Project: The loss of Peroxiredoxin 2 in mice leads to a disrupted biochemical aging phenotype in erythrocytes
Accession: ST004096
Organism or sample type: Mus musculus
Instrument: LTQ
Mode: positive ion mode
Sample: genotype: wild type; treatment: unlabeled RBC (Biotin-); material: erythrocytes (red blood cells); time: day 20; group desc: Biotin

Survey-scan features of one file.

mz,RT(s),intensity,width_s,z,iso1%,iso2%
273.1,164,1.1e4,7,-,-,-
364.3,164,9.7e3,4,-,-,-
367.9,164,9.7e3,4,-,-,-
375.5,164,9.0e3,4,-,-,-
414.4,164,8.4e3,3,-,-,-
623.1,164,8.4e3,2,-,-,-
353.6,164,8.4e3,3,-,-,-
307.1,164,7.9e3,10,-,-,-
478.0,164,7.5e3,3,-,-,-
638.0,164,7.1e3,2,-,-,-
453.8,164,7.1e3,4,1,36,-
108.2,164,7.1e3,4,-,-,-
494.2,164,6.5e3,1,-,-,-
498.9,164,6.2e3,4,-,-,-
222.0,165,5.1e4,2,-,-,-
595.8,165,4.9e4,2,1,15,-
119.1,165,3.3e4,4,-,-,-
259.7,165,3.1e4,3,-,-,-
416.0,165,2.6e4,2,-,-,-
379.9,165,2.2e4,2,1,36,-
334.0,165,2.1e4,2,-,-,-
308.0,165,2.1e4,3,-,-,-
335.2,165,2.0e4,3,-,-,-
500.7,165,1.9e4,3,-,-,-
387.4,165,1.9e4,3,-,-,-
369.4,165,1.6e4,2,-,-,-
412.8,165,1.4e4,3,-,-,-
328.0,165,1.3e4,2,-,-,-
537.9,165,1.3e4,4,-,-,-
523.1,165,1.1e4,3,-,-,-
429.6,165,8.8e3,3,-,-,-
421.8,165,8.7e3,2,-,-,-
381.8,165,8.4e3,2,-,-,-
371.5,165,7.8e3,3,-,-,-
851.5,165,3.3e4,1,1,27,-
331.9,165,2.1e4,2,-,-,-
511.7,165,1.8e4,2,-,-,-
361.6,165,1.6e4,4,-,-,-
589.8,165,1.4e4,3,-,-,-
263.0,165,1.1e4,4,-,-,-
439.2,165,7.9e3,3,-,-,-
367.1,165,7.7e3,3,-,-,-
445.1,165,7.2e3,3,-,-,-
333.3,165,1.1e4,3,-,-,-
351.0,165,8.6e3,3,-,-,-
487.1,165,7.4e3,3,1,37,-
331.0,166,2.2e4,3,-,-,-
272.1,167,1.5e4,5,-,-,-
409.6,167,9.4e3,4,-,-,-
192.1,167,1.3e4,12,-,-,-
144.2,167,1.2e4,47,-,-,-
430.2,168,5.6e4,2,1,37,11
193.2,168,1.6e4,11,-,-,-
410.9,168,1.4e4,4,-,-,-
274.0,168,9.7e3,11,-,-,-
301.3,168,7.3e3,3,-,-,-
188.1,168,2.6e4,11,-,-,-
278.3,168,1.3e4,4,-,-,-
226.1,168,8.8e3,10,-,-,-
402.5,168,6.0e3,4,-,-,-
257.1,168,1.9e4,3,-,-,-
270.1,168,1.9e4,2,-,-,-
252.1,168,1.6e4,3,-,-,-
414.1,168,6.6e3,2,-,-,-
560.2,169,2.0e4,2,1,31,-
318.1,169,1.3e4,3,-,-,-
500.1,169,1.2e4,3,1,32,-
186.1,169,4.5e4,25,-,-,-
340.2,169,1.9e4,2,1,36,-
339.2,169,8.9e3,3,-,-,-
262.1,169,7.2e3,9,-,-,-
319.2,169,6.8e3,4,-,-,-
547.2,169,6.5e3,2,1,40,-
412.0,170,1.6e4,8,-,-,-
410.4,170,9.0e3,8,-,-,-
255.2,170,1.2e4,11,-,-,-
400.7,170,7.4e3,3,-,-,-
393.3,171,7.4e3,2,-,-,-
371.2,171,6.3e3,4,-,-,-
160.2,171,1.6e4,11,-,-,-
413.1,171,6.1e3,5,-,-,-
407.2,172,1.9e4,2,-,-,-
230.1,172,1.1e4,11,-,-,-
281.1,172,5.9e3,11,-,-,-
416.1,172,1.9e4,2,-,-,-
258.1,172,9.6e3,9,-,-,-
243.1,173,8.8e3,10,-,-,-
417.3,173,2.0e4,12,-,-,-
211.0,173,1.6e4,11,-,-,-
409.3,173,7.3e3,5,-,-,-
121.2,174,2.4e4,12,-,-,-
410.9,175,1.5e4,4,-,-,-
301.1,175,7.9e3,10,-,-,-
287.1,175,9.8e3,11,-,-,-
289.1,175,6.8e3,7,-,-,-
364.9,175,3.4e4,2,1,19,-
347.2,175,2.3e4,3,-,-,-
278.3,175,1.5e4,6,-,-,-
348.1,175,1.3e4,2,1,28,-
101.2,175,1.0e4,9,-,-,-
415.3,175,8.9e3,3,-,-,-
293.2,175,6.5e3,11,-,-,-
610.0,176,5.9e3,3,1,58,-
394.5,177,3.3e4,3,-,-,-
639.6,177,2.6e4,2,1,34,-
387.2,177,1.1e4,4,-,-,-
427.0,177,8.4e3,4,-,-,-
446.0,177,8.2e3,3,-,-,-
590.0,177,8.2e3,1,-,-,-
359.4,177,7.2e3,3,-,-,-
490.7,177,5.3e4,2,-,-,-
637.6,177,3.1e4,2,-,-,-
268.0,177,2.5e4,2,-,-,-
638.9,177,2.4e4,2,-,-,-
304.0,177,2.1e4,3,-,-,-
636.9,177,2.1e4,2,-,-,-
266.0,177,2.1e4,2,-,-,-
640.0,177,2.0e4,3,1,43,-
351.8,177,1.5e4,2,-,-,-
105.1,177,1.4e4,25,-,-,-
292.1,177,1.3e4,2,-,-,-
275.5,177,1.0e4,2,-,-,-
571.9,177,9.8e3,4,-,-,-
379.9,177,9.8e3,2,-,-,-
375.0,177,9.5e3,4,-,-,-
414.1,177,9.4e3,3,-,-,-
349.9,177,8.4e3,2,-,-,-
596.6,177,7.7e3,2,-,-,-
373.0,177,7.7e3,3,-,-,-
526.9,177,7.7e3,2,-,-,-
523.3,177,7.6e3,2,-,-,-
386.4,177,7.0e3,6,-,-,-
360.5,177,6.1e3,4,-,-,-
260.2,178,5.4e4,2,-,-,-
637.9,178,2.6e4,3,-,-,-
372.3,178,1.9e4,2,-,-,-
407.6,178,1.6e4,3,-,-,-
587.8,178,1.5e4,2,-,-,-
378.0,178,1.4e4,2,-,-,-
416.2,178,1.2e4,2,-,-,-
413.7,178,1.2e4,2,-,-,-
282.1,178,1.1e4,2,-,-,-
318.2,178,1.1e4,3,-,-,-
430.2,178,8.9e3,2,-,-,-
461.6,178,8.3e3,2,-,-,-
423.8,178,8.1e3,2,-,-,-
431.2,178,7.2e3,4,-,-,-
622.0,178,7.0e3,3,1,42,-
382.2,178,7.0e3,5,-,-,-
444.9,178,7.0e3,3,-,-,-
343.1,178,6.6e3,5,-,-,-
590.9,178,6.6e3,2,-,-,-
345.9,178,1.0e4,2,-,-,-
117.2,178,9.5e3,25,-,-,-
303.3,178,9.2e3,5,-,-,-
379.2,178,9.0e3,3,-,-,-
306.0,178,8.9e3,3,-,-,-
277.1,178,8.8e3,4,-,-,-
376.0,178,8.5e3,3,-,-,-
427.9,178,7.6e3,4,-,-,-
160.2,178,1.9e4,35,-,-,-
344.0,178,8.0e3,6,-,-,-
408.4,178,7.3e3,9,-,-,-
214.1,179,4.8e4,3,-,-,-
216.1,179,2.2e4,6,-,-,-
426.1,179,1.1e4,5,-,-,-
413.0,179,7.8e3,3,-,-,-
162.1,179,1.5e4,13,-,-,-
101.2,179,9.1e3,10,-,-,-
437.2,179,8.2e3,1,-,-,-
142.2,180,4.8e4,2,-,-,-
329.2,180,1.3e4,4,-,-,-
412.2,180,1.1e4,3,-,-,-
294.1,180,7.3e3,4,-,-,-
451.3,180,9.6e3,3,1,33,-
515.1,181,7.8e3,2,1,40,-
121.1,181,2.5e4,12,-,-,-
460.2,181,1.2e4,2,-,-,-
320.1,181,8.2e3,2,-,-,-
113.2,181,7.7e3,25,-,-,-
298.2,181,7.3e3,4,-,-,-
410.1,182,7.2e3,2,-,-,-
293.2,182,6.3e3,6,-,-,-
384.3,182,6.0e3,6,-,-,-
329.8,182,2.4e4,9,-,-,-
243.1,182,1.3e4,11,-,-,-
360.2,182,1.1e4,2,1,35,-
363.1,182,6.6e3,2,-,-,-
378.8,183,6.5e3,3,-,-,-
347.2,183,6.0e3,2,-,-,-
410.4,184,1.2e4,5,-,-,-
411.5,184,2.6e4,5,-,-,-
284.2,184,9.6e3,12,-,-,-
348.2,184,8.1e3,2,-,-,-
394.4,185,4.3e4,6,-,-,-
253.1,185,9.3e3,24,-,-,-
409.6,185,6.5e3,4,-,-,-
148.3,185,2.9e4,13,-,-,-
370.4,185,6.1e3,3,-,-,-
265.1,185,6.4e3,20,-,-,-
